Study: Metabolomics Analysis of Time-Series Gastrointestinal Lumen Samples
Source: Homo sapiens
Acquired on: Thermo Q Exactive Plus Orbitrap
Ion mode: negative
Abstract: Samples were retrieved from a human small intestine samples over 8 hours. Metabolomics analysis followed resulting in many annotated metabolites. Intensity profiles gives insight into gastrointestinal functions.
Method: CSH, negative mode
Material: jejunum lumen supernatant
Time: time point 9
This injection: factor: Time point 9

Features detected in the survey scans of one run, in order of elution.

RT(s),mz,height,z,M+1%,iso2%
87,524.297,4.5e5,1,32,-
87,471.331,4.3e5,1,39,-
87,244.063,2.7e5,-,-,-
87,478.292,1.6e5,-,-,-
87,638.326,1.2e5,-,-,-
87,146.023,7.9e4,-,-,-
87,137.026,5.1e5,-,-,-
87,421.202,3.2e5,-,-,-
87,609.490,2.8e5,-,-,-
87,313.216,2.1e5,-,-,-
87,213.020,1.6e5,-,-,-
87,298.129,7.9e4,-,-,-
87,172.952,7.6e4,-,-,-
88,451.181,8.3e5,1,24,22
88,555.439,2.7e5,-,-,-
88,462.266,2.3e5,-,-,-
88,178.944,1.5e5,-,-,-
88,156.996,2.1e5,-,-,-
89,377.195,5.3e5,1,13,-
89,345.203,3.8e5,-,-,-
89,139.005,2.9e5,-,-,-
89,577.422,2.5e5,-,-,-
89,361.198,1.7e5,-,-,-
89,610.493,1.5e5,-,-,-
89,337.172,8.3e4,-,-,-
89,435.205,8.3e4,-,-,-
89,623.414,2.5e5,-,-,-
89,441.221,2.4e5,-,-,-
89,311.167,2.2e5,-,-,-
89,335.175,3.0e5,-,-,-
89,211.226,1.9e5,-,-,-
89,118.028,1.6e5,-,-,-
89,141.012,8.1e4,-,-,-
90,135.034,2.4e5,-,-,-
90,575.341,1.8e5,1,36,-
90,414.886,1.6e5,-,-,-
90,234.919,3.0e5,-,-,-
90,551.297,2.5e5,-,-,-
90,233.923,2.0e5,-,-,-
90,209.933,1.3e5,-,-,-
91,335.076,1.7e5,-,-,-
91,309.203,1.3e5,-,-,-
91,772.328,9.6e4,-,-,-
91,116.971,1.5e5,-,-,-
91,287.910,1.2e5,-,-,-
91,393.283,1.1e5,-,-,-
91,260.916,9.2e4,-,-,-
91,336.963,8.9e4,-,-,-
92,157.122,7.2e5,1,7,-
92,210.930,5.9e5,-,-,-
92,187.096,3.1e5,-,-,-
92,212.099,1.9e5,-,-,-
92,253.216,3.6e5,-,-,-
92,288.908,2.5e5,-,-,-
92,771.324,2.0e5,-,-,-
92,236.915,1.4e5,-,-,-
92,137.026,3.8e5,-,-,-
92,262.020,1.5e5,-,-,-
93,607.383,3.4e5,1,56,-
93,116.927,2.3e5,-,-,-
93,739.410,1.8e5,-,-,-
93,157.085,1.2e5,-,-,-
93,645.491,9.8e4,-,-,-
94,409.203,6.8e5,1,31,25
94,325.273,6.0e5,1,19,-
94,395.218,3.7e5,1,15,-
94,487.181,3.1e5,1,19,-
94,428.315,2.1e5,-,-,-
94,662.363,1.5e5,-,-,-
94,506.323,1.5e5,-,-,-
94,223.019,1.1e5,-,-,-
94,445.220,9.9e4,-,-,-
94,556.316,9.1e4,-,-,-
94,265.216,7.1e5,1,18,-
94,566.344,4.7e5,1,26,-
94,212.055,3.4e5,-,-,-
94,234.974,3.0e5,-,-,-
94,417.239,1.5e5,-,-,-
94,237.870,1.3e5,-,-,-
94,394.261,9.3e4,-,-,-
95,385.190,2.1e5,-,-,-
95,427.210,1.6e5,-,-,-
96,363.208,6.8e5,1,26,30
96,501.196,4.8e5,1,35,13
96,659.505,1.3e5,-,-,-
96,215.081,9.9e4,-,-,-
96,463.327,9.8e4,-,-,-
96,409.234,7.3e5,1,31,-
96,423.219,4.0e5,1,16,77
96,283.242,2.7e5,1,16,-
96,512.281,1.3e5,-,-,-
97,415.305,1.8e5,-,-,-
97,568.360,5.1e5,1,27,-
97,212.096,2.8e5,-,-,-
97,397.258,3.2e5,-,-,-
97,212.926,2.5e5,-,-,-
97,246.980,1.2e5,-,-,-
98,394.331,8.5e4,-,-,-
98,314.926,2.9e5,-,-,-
98,261.133,1.8e5,-,-,-
98,292.945,1.7e5,-,-,-
98,474.852,1.0e5,-,-,-
99,336.908,9.7e4,-,-,-
99,212.126,4.9e5,-,-,-
99,194.905,1.1e5,-,-,-
99,287.910,1.0e5,-,-,-
99,418.912,8.6e4,-,-,-
99,297.152,7.8e4,-,-,-
100,395.219,2.1e5,-,-,-
100,374.893,1.6e5,-,-,-
100,393.294,1.1e5,-,-,-
100,265.147,1.0e5,-,-,-
100,409.204,5.5e5,1,30,43
100,435.273,1.8e5,-,-,-
100,116.971,1.4e5,-,-,-
100,286.911,5.0e5,-,-,-
100,436.281,3.6e5,1,11,-
100,487.181,2.0e5,-,-,-
100,299.221,1.5e5,-,-,-
101,353.195,4.4e5,-,-,-
101,124.967,2.1e5,-,-,-
101,140.999,6.4e5,-,-,-
101,311.175,2.2e5,-,-,-
101,585.490,1.9e5,-,-,-
101,507.439,1.7e5,-,-,-
101,397.201,1.5e5,-,-,-
101,178.944,1.4e5,-,-,-
101,293.209,1.3e5,-,-,-
101,375.211,8.2e4,-,-,-
101,269.248,7.4e4,-,-,-
102,341.268,3.6e5,1,14,-
102,417.222,3.3e5,1,23,-
102,212.099,2.4e5,-,-,-
102,529.422,2.0e5,-,-,-
102,337.198,1.3e5,-,-,-
102,427.180,4.5e5,1,12,-
102,321.203,3.1e5,-,-,-
102,142.019,2.4e5,-,-,-
103,489.276,4.7e5,1,34,-
103,332.269,1.3e5,-,-,-
103,397.258,6.5e5,1,24,20
103,212.926,2.2e5,-,-,-
103,211.227,2.0e5,-,-,-
103,213.135,1.5e5,-,-,-
104,140.999,6.3e5,-,-,-
104,368.245,3.5e5,-,-,-
104,261.133,3.0e5,-,-,-
104,279.232,3.0e5,-,-,-
104,325.183,1.9e5,-,-,-
104,299.005,1.4e5,-,-,-
104,175.952,1.3e5,-,-,-
104,223.019,1.1e5,-,-,-
104,469.264,1.5e5,-,-,-
104,396.929,1.5e5,-,-,-
104,445.220,1.4e5,-,-,-
104,358.945,1.3e5,-,-,-
104,298.129,1.1e5,-,-,-
104,174.960,1.1e5,-,-,-
105,137.026,3.5e5,-,-,-
105,201.024,1.0e5,-,-,-
105,201.948,9.8e4,-,-,-
105,172.961,7.6e4,-,-,-
105,215.003,3.2e5,-,-,-
105,213.022,1.4e5,-,-,-
105,197.047,1.0e5,-,-,-
105,405.239,1.0e5,-,-,-
105,215.081,8.4e4,-,-,-
106,292.945,1.6e5,-,-,-
106,213.136,1.3e5,-,-,-
106,409.243,1.0e5,-,-,-
106,241.216,6.2e5,-,-,-
106,554.344,4.5e5,1,50,-
106,494.323,1.2e5,-,-,-
106,544.316,1.2e5,-,-,-
107,650.363,1.9e5,-,-,-
108,403.210,4.6e5,1,19,-
108,635.505,3.3e5,1,46,-
108,283.263,2.1e5,-,-,-
108,339.208,7.8e5,1,23,32
108,361.190,5.8e5,-,-,-
108,447.217,3.6e5,1,21,13
108,313.216,3.5e5,-,-,-
108,488.282,2.8e5,-,-,-
108,387.214,2.6e5,-,-,-
108,135.034,2.4e5,-,-,-
108,467.237,2.1e5,-,-,-
108,370.242,1.7e5,-,-,-
108,304.208,1.7e5,-,-,-
108,242.219,1.5e5,-,-,-
108,607.471,4.5e5,1,37,-
108,371.219,4.2e5,-,-,-
108,212.051,2.4e5,-,-,-
108,466.292,1.8e5,-,-,-
108,461.220,1.7e5,-,-,-
108,200.948,1.4e5,-,-,-
109,629.453,3.8e5,1,53,-
109,292.890,2.8e5,-,-,-
109,325.213,1.8e5,-,-,-
109,171.137,1.6e5,-,-,-
109,363.187,1.8e5,-,-,-
109,362.194,1.7e5,-,-,-
110,462.297,1.9e5,-,-,-
110,213.019,1.3e5,-,-,-
110,391.272,7.5e4,-,-,-
110,141.012,7.3e4,-,-,-
110,127.000,3.1e5,-,-,-
111,363.229,4.9e5,1,27,45
111,261.133,2.4e5,-,-,-
111,419.255,2.2e5,-,-,-
111,226.089,1.2e5,-,-,-
111,373.258,2.5e5,-,-,-
111,310.901,2.1e5,-,-,-
111,236.970,1.4e5,-,-,-
111,223.019,1.0e5,-,-,-
111,236.915,9.9e4,-,-,-
112,288.908,2.7e5,-,-,-
112,577.358,9.9e4,-,-,-
112,159.974,8.9e4,-,-,-
112,233.923,2.1e5,-,-,-
112,116.971,2.0e5,-,-,-
112,414.886,1.3e5,-,-,-
112,336.908,1.0e5,-,-,-
112,336.963,9.6e4,-,-,-
112,118.968,9.2e4,-,-,-
112,212.127,8.2e5,-,-,-
112,254.960,2.2e5,-,-,-
112,262.020,1.3e5,-,-,-
112,418.911,1.1e5,-,-,-
112,434.860,1.1e5,-,-,-
113,396.929,1.2e5,-,-,-
113,358.944,9.8e4,-,-,-
113,311.167,1.9e5,-,-,-
113,445.219,9.7e4,-,-,-
113,336.897,8.7e4,-,-,-
114,141.000,7.7e5,-,-,-
114,363.214,2.9e5,-,-,-
115,293.175,4.9e5,-,-,-
115,437.220,3.9e5,-,-,-
115,455.193,3.5e5,-,-,-
115,663.456,7.1e5,-,-,-
115,315.208,7.7e5,-,-,-
115,657.438,2.0e5,-,-,-
116,345.240,5.5e5,-,-,-
116,339.187,2.9e5,-,-,-
116,277.951,7.9e5,-,-,-
116,583.459,6.0e5,-,-,-
116,664.460,5.1e5,-,-,-
117,280.325,5.7e5,-,-,-
117,304.212,3.9e5,-,-,-
117,343.244,5.9e5,-,-,-
117,464.282,4.9e5,-,-,-
118,373.258,4.8e5,-,-,-
118,212.926,2.4e5,-,-,-
119,141.000,6.7e5,-,-,-
119,431.300,1.7e5,-,-,-
119,461.289,5.5e5,1,25,-
119,116.927,2.3e5,-,-,-
119,253.216,2.1e5,-,-,-
120,437.244,3.6e5,-,-,-
120,144.973,1.3e5,-,-,-
120,439.241,1.1e5,-,-,-
120,582.376,3.9e5,1,33,-
120,137.026,3.5e5,-,-,-
120,135.034,2.1e5,-,-,-
120,124.967,1.8e5,-,-,-
120,415.305,1.8e5,-,-,-
120,336.909,1.3e5,-,-,-
120,553.313,1.3e5,-,-,-
121,233.923,2.1e5,-,-,-
121,212.099,1.6e5,-,-,-
121,210.930,5.1e5,-,-,-
121,139.005,2.9e5,-,-,-
121,116.971,1.9e5,-,-,-
121,413.245,1.8e5,-,-,-
121,409.243,7.6e4,-,-,-
122,234.920,3.1e5,-,-,-
122,202.944,2.7e5,-,-,-
122,437.289,2.3e5,-,-,-
122,577.357,2.0e5,-,-,-
122,292.945,1.8e5,-,-,-
122,396.929,1.7e5,-,-,-
122,434.860,1.1e5,-,-,-
122,194.905,9.2e4,-,-,-
122,286.911,4.8e5,-,-,-
122,288.908,2.6e5,-,-,-
122,414.886,1.5e5,-,-,-
122,445.220,9.4e4,-,-,-
122,352.928,9.0e4,-,-,-
123,480.308,2.2e5,-,-,-
123,276.942,1.1e5,-,-,-
123,226.090,9.7e4,-,-,-
123,123.900,9.0e4,-,-,-
123,240.869,9.0e4,-,-,-
123,157.085,8.7e4,-,-,-
123,142.977,2.9e5,-,-,-
123,310.901,2.3e5,-,-,-
123,287.910,1.0e5,-,-,-
124,325.274,3.7e5,1,28,-
124,314.926,3.1e5,1,11,-
124,212.052,1.8e5,-,-,-
124,218.005,1.5e5,-,-,-
124,118.968,9.6e4,-,-,-
124,418.911,1.1e5,-,-,-
124,199.169,1.1e5,-,-,-
124,202.986,1.4e5,-,-,-
124,178.944,1.2e5,-,-,-
124,204.969,9.7e4,-,-,-
125,336.963,1.3e5,-,-,-
125,621.508,4.0e5,1,45,-
125,396.274,1.8e5,-,-,-
125,419.277,1.3e5,-,-,-
126,363.219,6.1e5,-,-,-
126,365.215,4.4e5,-,-,-
126,137.026,3.5e5,-,-,-
126,156.942,2.6e5,-,-,-
126,211.226,2.1e5,-,-,-
126,441.196,1.8e5,-,-,-
126,367.211,1.7e5,-,-,-
126,431.237,1.4e5,-,-,-
126,335.219,1.3e5,-,-,-
126,304.207,7.5e4,-,-,-
126,127.000,3.4e5,-,-,-
126,246.980,1.4e5,-,-,-
127,301.216,8.2e5,1,25,-
127,423.273,2.8e5,-,-,-
127,292.890,2.5e5,-,-,-
127,212.092,3.8e5,-,-,-
128,116.971,1.9e5,-,-,-
128,200.948,1.1e5,-,-,-
128,118.968,1.1e5,-,-,-
128,223.019,1.1e5,-,-,-
128,440.947,8.8e4,-,-,-
128,135.034,2.0e5,-,-,-
128,233.923,1.9e5,-,-,-
128,209.933,1.3e5,-,-,-
128,415.306,1.2e5,-,-,-
129,212.013,6.0e5,-,-,-
129,212.106,1.1e5,-,-,-
129,358.945,1.0e5,-,-,-
129,445.219,1.0e5,-,-,-
129,286.911,5.5e5,-,-,-
129,212.055,3.2e5,-,-,-
129,288.908,2.7e5,-,-,-
129,163.111,1.7e5,-,-,-
129,143.106,1.6e5,-,-,-
129,262.020,1.5e5,-,-,-
129,412.894,9.2e4,-,-,-
129,194.905,8.7e4,-,-,-
130,174.952,8.1e5,-,-,-
130,137.026,3.8e5,-,-,-
130,254.960,2.6e5,-,-,-
130,469.264,1.8e5,-,-,-
130,434.860,1.1e5,-,-,-
130,240.869,9.8e4,-,-,-
130,173.956,4.0e5,-,-,-
130,232.978,3.9e5,-,-,-
130,155.945,2.7e5,-,-,-
130,213.020,1.4e5,-,-,-
130,116.024,9.3e4,-,-,-
131,327.289,8.3e5,-,-,-
131,409.243,1.0e5,-,-,-
131,171.138,1.4e5,-,-,-
131,298.129,1.2e5,-,-,-
132,184.042,3.8e5,-,-,-
132,419.277,3.1e5,-,-,-
132,282.251,2.3e5,-,-,-
132,171.101,1.9e5,-,-,-
132,393.283,1.4e5,-,-,-
132,197.047,1.2e5,-,-,-
132,242.984,7.8e4,-,-,-
132,293.175,6.0e5,1,14,-
132,715.531,5.4e5,1,41,-
132,664.379,3.7e5,-,-,-
132,463.326,3.4e5,-,-,-
132,508.339,2.8e5,-,-,-
132,325.183,2.8e5,-,-,-
132,505.373,2.7e5,-,-,-
132,561.377,2.7e5,-,-,-
132,311.167,2.6e5,-,-,-
132,332.269,2.4e5,-,-,-
132,463.292,2.4e5,-,-,-
132,558.330,2.3e5,-,-,-
132,650.363,2.1e5,-,-,-
132,419.255,1.9e5,-,-,-
132,398.274,1.5e5,-,-,-
132,391.302,8.5e4,-,-,-
132,145.594,7.7e4,-,-,-
132,214.080,8.0e5,-,-,-
132,155.000,4.0e5,-,-,-
132,396.274,3.8e5,-,-,-
132,487.337,3.1e5,-,-,-
132,304.210,2.2e5,-,-,-
132,477.248,1.7e5,-,-,-
132,141.012,7.8e4,-,-,-
133,212.926,2.5e5,-,-,-
133,211.226,2.3e5,-,-,-
133,135.034,2.2e5,-,-,-
133,299.005,1.7e5,-,-,-
133,306.241,9.5e4,-,-,-
133,659.523,7.6e5,1,43,-
